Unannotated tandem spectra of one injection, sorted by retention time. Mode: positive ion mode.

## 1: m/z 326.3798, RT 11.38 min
71.0867=4
165.0845=4
168.1901=3
184.2073=3
185.2085=3
186.2220=21
187.2247=7
194.0866=3
237.0996=3
244.1669=4
255.1213=3
324.3824=3
326.3759=100

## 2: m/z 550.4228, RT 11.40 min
142.9350=2
159.0670=3
172.0733=2
242.1555=3
260.1638=9
268.1678=9
270.1844=16
271.1872=3
286.1786=32
287.1811=5
288.1939=100
289.1976=20
290.2014=3
550.4186=5

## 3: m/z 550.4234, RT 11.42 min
142.9394=3
162.0551=3
260.1624=11
261.1702=3
268.1645=5
270.1849=26
271.1861=3
286.1789=43
287.1820=11
288.1943=100
289.1986=19
290.2022=3
550.4293=2

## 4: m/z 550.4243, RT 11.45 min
165.1617=2
207.0995=2
209.0798=4
242.1527=4
260.1628=19
266.1565=2
268.1665=17
270.1845=31
271.1881=2
286.1806=47
287.1823=12
288.1949=100
289.1990=28
290.2049=3
294.1889=4
550.4238=9

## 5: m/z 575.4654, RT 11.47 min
137.1331=4
188.0934=5
197.0760=7
211.0866=10
237.0734=3
284.1705=4
286.1822=6
294.1819=5
294.2507=3
313.2128=5
348.2941=3
417.2593=5
425.2030=5
427.2868=3
519.3960=4
530.3275=4
536.3613=5
561.9285=4
573.2586=4
575.4647=100

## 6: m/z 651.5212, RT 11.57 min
95.0855=9
154.1200=7
196.1741=6
260.1605=6
264.2711=10
297.1750=6
327.2306=5
495.3696=8
525.8946=11
531.2751=8
544.9184=6
649.5087=8
651.5214=100

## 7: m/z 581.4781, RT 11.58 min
59.0495=4
121.1036=7
125.0610=5
212.0961=6
223.0931=5
279.1169=4
279.2272=4
285.1695=5
286.1826=8
288.1952=23
289.1971=6
312.2044=4
325.1629=5
325.2141=6
359.1868=4
367.3336=4
409.2350=4
420.3215=4
441.2029=4
579.4397=4
581.4747=100

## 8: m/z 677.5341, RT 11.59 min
105.0671=4
123.0426=4
181.0783=4
283.2639=5
297.1768=4
311.1461=4
375.2507=4
431.3478=4
558.4435=4
677.5327=100

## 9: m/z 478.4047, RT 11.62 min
69.0741=5
159.0621=5
185.0828=5
191.0715=5
244.1630=6
247.2047=5
253.1060=5
268.1696=8
312.2321=5
335.1917=5
394.3058=5
401.2004=5
407.1703=5
449.2175=5
478.4034=100

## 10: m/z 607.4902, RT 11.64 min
130.1608=4
136.0580=4
172.1302=5
211.0915=6
212.0878=5
237.1330=5
239.1253=4
281.1787=4
297.1190=4
298.1297=4
335.1765=4
403.2424=4
419.2784=4
460.3525=4
489.2362=5
525.8974=13
526.9001=7
529.8909=8
543.9047=11
544.9084=6
545.9083=4
561.9169=8
605.3641=3
605.4319=6
605.8950=3
607.4887=100

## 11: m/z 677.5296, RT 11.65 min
137.0555=7
151.1530=6
255.1207=5
325.1480=5
393.2304=6
677.5359=100

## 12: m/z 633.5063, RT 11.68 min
141.1010=2
181.0865=2
257.1367=3
277.2097=3
323.1389=3
329.1568=4
329.1978=2
335.1398=3
341.1672=3
354.2477=3
504.1985=2
631.1205=4
631.5195=2
633.5081=100

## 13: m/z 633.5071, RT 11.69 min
126.1355=2
135.1162=2
144.8827=8
153.0524=2
181.0804=2
182.1875=2
197.0764=3
198.0853=2
200.1647=2
230.0741=2
232.1779=2
237.1506=2
279.2243=2
329.1474=3
337.1255=3
348.1523=2
353.2647=2
473.3545=2
631.4754=3
633.5056=100

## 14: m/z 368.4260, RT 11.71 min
60.0824=8
119.0832=5
123.0393=4
123.0810=6
173.0841=5
184.1756=5
331.1654=5
368.4244=100

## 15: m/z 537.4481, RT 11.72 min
81.0692=2
138.0913=2
139.1144=2
145.1010=2
175.0697=2
176.0940=2
177.0858=2
209.0731=2
235.1308=2
251.1165=2
252.2724=5
253.9404=2
255.1208=2
258.1507=6
260.1672=2
264.2766=2
273.1620=2
274.1772=4
282.2747=6
307.1895=2
337.1630=2
365.3077=2
520.5131=2
537.4485=100

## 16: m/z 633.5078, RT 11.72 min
100.1129=3
191.0671=5
329.1458=4
573.4830=2
616.1146=3
628.8916=2
631.1177=2
631.4125=2
633.5021=100

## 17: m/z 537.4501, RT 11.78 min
113.1346=3
204.1156=2
217.1141=2
238.1194=3
256.2668=2
263.1269=2
274.1803=31
275.1809=5
277.0895=3
278.1416=3
282.1840=3
282.2794=3
286.2818=2
299.3080=3
309.1775=3
375.1958=2
479.3982=4
508.4145=2
517.4958=3
537.4498=100

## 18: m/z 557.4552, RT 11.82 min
109.1009=3
145.0766=2
242.1538=3
260.1651=2
261.1684=3
301.2134=100
302.2159=19
303.2218=2
414.2948=4
519.2602=2
557.4556=13

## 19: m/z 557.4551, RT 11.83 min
301.2128=100
302.2169=18
303.2219=2
557.4553=12

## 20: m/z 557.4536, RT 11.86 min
301.2125=100
302.2172=25
303.2137=2
557.4497=12

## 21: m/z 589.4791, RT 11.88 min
90.9077=6
123.1147=4
137.0647=9
191.0672=4
261.0729=4
300.9104=7
329.1467=4
367.1610=5
547.8969=4
589.4767=100

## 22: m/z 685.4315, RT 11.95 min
683.4262=4
685.4323=100

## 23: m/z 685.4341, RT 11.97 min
225.0678=3
685.4314=100

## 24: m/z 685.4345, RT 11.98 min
679.5805=3
685.4322=100

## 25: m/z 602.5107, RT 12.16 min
123.0782=6
179.0987=5
181.0720=6
210.1150=5
235.0982=9
249.1147=6
263.1528=5
265.1819=5
280.2621=6
281.1694=5
329.1613=5
340.2205=6
340.9440=5
467.8528=5
501.4068=7
519.2623=10
520.5159=6
521.5114=6
521.9111=5
523.8980=19
525.8954=24
526.9053=8
527.8925=7
542.4786=10
543.2414=5
543.9114=6
544.9090=8
600.4761=6
602.5090=100

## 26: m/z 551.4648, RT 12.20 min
237.1049=4
260.1666=6
268.1668=9
269.1689=3
270.1891=16
271.1836=3
286.1806=16
287.1854=5
288.2029=3
294.1125=3
298.2195=7
298.3559=3
299.3437=3
304.1046=3
313.1830=9
341.2924=3
551.4640=100

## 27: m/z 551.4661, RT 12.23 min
137.1369=4
177.0652=4
177.0932=7
179.0650=3
184.0777=3
200.0716=3
249.1133=3
251.0842=3
251.1249=4
260.1667=10
263.1243=3
268.1654=6
269.1677=3
270.1819=12
286.1814=10
288.1955=5
299.3382=3
549.2039=3
549.5247=3
551.4636=100

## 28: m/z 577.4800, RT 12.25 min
83.0686=3
133.0923=3
193.0830=3
209.0794=4
239.0889=3
259.0942=2
264.2704=16
265.2576=2
286.1773=3
288.1968=3
294.1555=2
300.1960=2
304.9033=2
307.1893=3
313.1980=2
321.2619=2
322.9235=2
351.1730=3
575.4750=3
575.5544=2
577.4797=100

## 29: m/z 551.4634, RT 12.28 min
91.0561=3
120.0815=3
159.0721=4
181.0866=3
191.1021=3
235.0894=3
270.1833=32
270.2118=3
271.1852=3
280.2800=4
286.1843=6
287.1879=3
288.1966=42
289.1989=10
296.2005=3
298.3694=4
313.1806=8
314.1844=5
408.9443=5
433.3012=3
551.4631=100

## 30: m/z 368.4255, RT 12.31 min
85.1029=7
93.0697=7
97.0994=7
105.0703=9
123.0395=6
133.1026=12
147.1175=5
157.1599=8
163.1469=5
177.0924=7
183.0581=6
189.1637=6
239.0871=5
272.2370=6
368.4240=100

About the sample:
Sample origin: Pseudomonas aeruginosa
Mass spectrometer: impact
Sample: medium: Soothill artificial sputum medium; porcine gastric mucin % w/v: 0.5; strain: PAO1; time: 72 h; setting: static 24-well plate, 37 C
Dataset: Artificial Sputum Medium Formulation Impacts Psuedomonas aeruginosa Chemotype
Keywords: artificial sputum medium, ASM, Biofilm
